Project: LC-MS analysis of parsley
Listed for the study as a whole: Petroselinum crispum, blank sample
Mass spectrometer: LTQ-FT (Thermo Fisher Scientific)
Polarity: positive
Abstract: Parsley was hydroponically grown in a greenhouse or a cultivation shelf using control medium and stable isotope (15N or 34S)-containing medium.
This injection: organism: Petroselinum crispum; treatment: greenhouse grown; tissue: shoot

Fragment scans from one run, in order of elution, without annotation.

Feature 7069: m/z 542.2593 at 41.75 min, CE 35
top, over 70%: 344.9009
high, 30 to 70%: 327.1204, 362.3900, 524.2538
mid, 10 to 30%: 363.0701, 523.1699
low, up to 10%: 361.2870, 365.1953, 366.2224, 380.2650

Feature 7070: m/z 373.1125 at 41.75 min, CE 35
top, over 70%: 355.3205
high, 30 to 70%: 178.9375
mid, 10 to 30%: 210.9430, 253.1610, 291.7572, 313.1086, 326.2226, 331.2385, 341.8398, 354.1367

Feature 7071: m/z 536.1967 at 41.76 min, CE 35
top, over 70%: 181.0202
high, 30 to 70%: 320.8786, 356.1307, 518.2170, 519.3398
mid, 10 to 30%: 162.9247, 338.9565, 492.2835
low, up to 10%: 302.9557, 357.0734

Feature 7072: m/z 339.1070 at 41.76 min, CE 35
top, over 70%: 146.9045
high, 30 to 70%: 321.1156
low, up to 10%: 205.0952, 215.1180, 217.0072, 219.1801, 275.1301, 279.2194, 307.3147, 311.2374

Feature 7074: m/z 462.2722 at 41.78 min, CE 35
top, over 70%: 409.0553
low, up to 10%: 147.0453, 190.9805, 279.0733, 367.0218

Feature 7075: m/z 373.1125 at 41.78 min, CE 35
top, over 70%: 355.1663
mid, 10 to 30%: 298.7386, 324.9356, 329.3515, 337.0195, 341.1447
low, up to 10%: 221.2278, 258.9973, 352.8891, 358.4044

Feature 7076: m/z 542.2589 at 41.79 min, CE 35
top, over 70%: 327.2309, 344.9745, 362.6981
high, 30 to 70%: 523.2206, 524.2169
mid, 10 to 30%: 295.1374, 344.3459, 365.1855, 380.1696
low, up to 10%: 366.2856

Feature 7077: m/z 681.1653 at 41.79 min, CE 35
top, over 70%: 271.1087, 433.1152
high, 30 to 70%: 519.1378, 595.1160
low, up to 10%: 475.1080, 501.0301, 636.6616, 637.2800, 663.1295

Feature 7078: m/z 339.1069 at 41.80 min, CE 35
top, over 70%: 146.9262
high, 30 to 70%: 321.2162
mid, 10 to 30%: 279.0682
low, up to 10%: 198.9892, 249.0722, 250.1187, 276.8021, 293.1572, 306.9060, 311.2383

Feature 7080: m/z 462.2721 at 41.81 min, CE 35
top, over 70%: 409.0670
low, up to 10%: 146.9760, 190.9850, 279.0164, 367.0418

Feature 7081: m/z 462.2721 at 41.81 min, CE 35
top, over 70%: 410.2167
high, 30 to 70%: 301.1330
low, up to 10%: 147.0020, 280.1123, 287.2097, 367.4504, 368.1780, 401.3009, 427.1841, 445.1435

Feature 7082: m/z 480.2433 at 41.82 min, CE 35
top, over 70%: 462.2001
high, 30 to 70%: 305.2381
mid, 10 to 30%: 306.0690, 318.3365, 351.1623, 420.0259, 436.3474, 444.2133, 463.1580
low, up to 10%: 313.3312

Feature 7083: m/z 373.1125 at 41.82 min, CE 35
top, over 70%: 355.1914
high, 30 to 70%: 230.2262, 313.3424, 331.2653, 336.9447
mid, 10 to 30%: 227.2391, 255.2252, 299.3558, 314.3668, 358.2599

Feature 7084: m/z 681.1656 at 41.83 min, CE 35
top, over 70%: 271.0359, 433.0620
high, 30 to 70%: 519.2039, 595.1271
mid, 10 to 30%: 637.2374
low, up to 10%: 475.2058, 662.5353, 663.2546

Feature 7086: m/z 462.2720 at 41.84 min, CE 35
top, over 70%: 410.2267
mid, 10 to 30%: 301.1613
low, up to 10%: 147.0381, 190.8825, 191.9327, 279.9704, 368.1673, 427.4765, 445.2728

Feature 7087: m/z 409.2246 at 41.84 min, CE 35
top, over 70%: 146.9828, 190.9267
mid, 10 to 30%: 235.0333, 278.9392, 321.1364, 391.1910
low, up to 10%: 145.0539, 189.0870, 233.0219, 367.3488

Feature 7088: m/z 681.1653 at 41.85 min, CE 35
top, over 70%: 271.1039, 433.1200
high, 30 to 70%: 519.1118, 595.0766
mid, 10 to 30%: 637.1984
low, up to 10%: 475.0518, 501.2820, 662.5848, 663.2689

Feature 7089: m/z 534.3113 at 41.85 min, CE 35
top, over 70%: 517.2806
low, up to 10%: 235.1157, 279.0814, 309.0943, 323.1440, 367.1973, 411.1506, 471.1754, 473.2336, 499.2093

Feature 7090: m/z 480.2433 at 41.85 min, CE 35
top, over 70%: 462.2704
mid, 10 to 30%: 305.1810, 306.1946, 444.1692, 445.0868, 463.2949
low, up to 10%: 313.1722, 318.0971, 351.1512, 437.3284

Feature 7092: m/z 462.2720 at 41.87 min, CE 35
top, over 70%: 410.0273
low, up to 10%: 191.1226, 301.1553, 368.1321, 427.3829, 445.1759

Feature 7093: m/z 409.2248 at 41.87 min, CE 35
top, over 70%: 146.9247, 190.9441
mid, 10 to 30%: 279.0027, 367.0073
low, up to 10%: 189.0695, 232.9271, 234.9196, 281.0909, 321.2429, 377.1548

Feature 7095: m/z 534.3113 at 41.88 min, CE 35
top, over 70%: 517.2330
low, up to 10%: 235.0470, 279.1088, 323.1331, 367.0396, 410.9862, 429.1416, 471.2313, 499.2252

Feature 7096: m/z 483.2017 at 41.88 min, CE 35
top, over 70%: 465.1922
low, up to 10%: 315.1160, 351.0730, 439.2638

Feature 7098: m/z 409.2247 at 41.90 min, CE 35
top, over 70%: 147.0191, 191.0342
high, 30 to 70%: 234.9688
mid, 10 to 30%: 278.8960, 390.6884
low, up to 10%: 145.0779, 320.9476, 367.0906, 381.4500, 391.4279

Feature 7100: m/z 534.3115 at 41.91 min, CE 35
top, over 70%: 517.1830
low, up to 10%: 235.0689, 279.0073, 323.0671, 367.0573, 411.0477, 429.2982, 471.1376, 473.2193, 499.1386

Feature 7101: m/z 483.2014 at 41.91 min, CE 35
top, over 70%: 465.2298
low, up to 10%: 285.1847, 335.2117, 339.3472, 351.4324, 417.2339, 439.5070, 473.7747

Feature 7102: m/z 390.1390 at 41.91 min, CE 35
top, over 70%: 362.3130
high, 30 to 70%: 313.2909, 315.1910, 340.0577, 357.9572
mid, 10 to 30%: 140.0450, 143.0162, 250.0357, 324.8853, 372.9328

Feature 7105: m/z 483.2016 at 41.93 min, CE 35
top, over 70%: 465.2363
low, up to 10%: 317.2260, 460.8438, 466.2762

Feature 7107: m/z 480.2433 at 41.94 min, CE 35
top, over 70%: 305.0931, 462.3195
high, 30 to 70%: 444.1743
mid, 10 to 30%: 281.9038, 290.0419, 294.2222, 313.3193, 384.1606, 422.3837, 463.2589

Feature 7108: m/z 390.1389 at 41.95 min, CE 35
top, over 70%: 285.9125, 372.0315, 375.7561
high, 30 to 70%: 228.2250, 255.0596, 319.1252, 346.0040, 348.8901, 372.7582, 380.6531
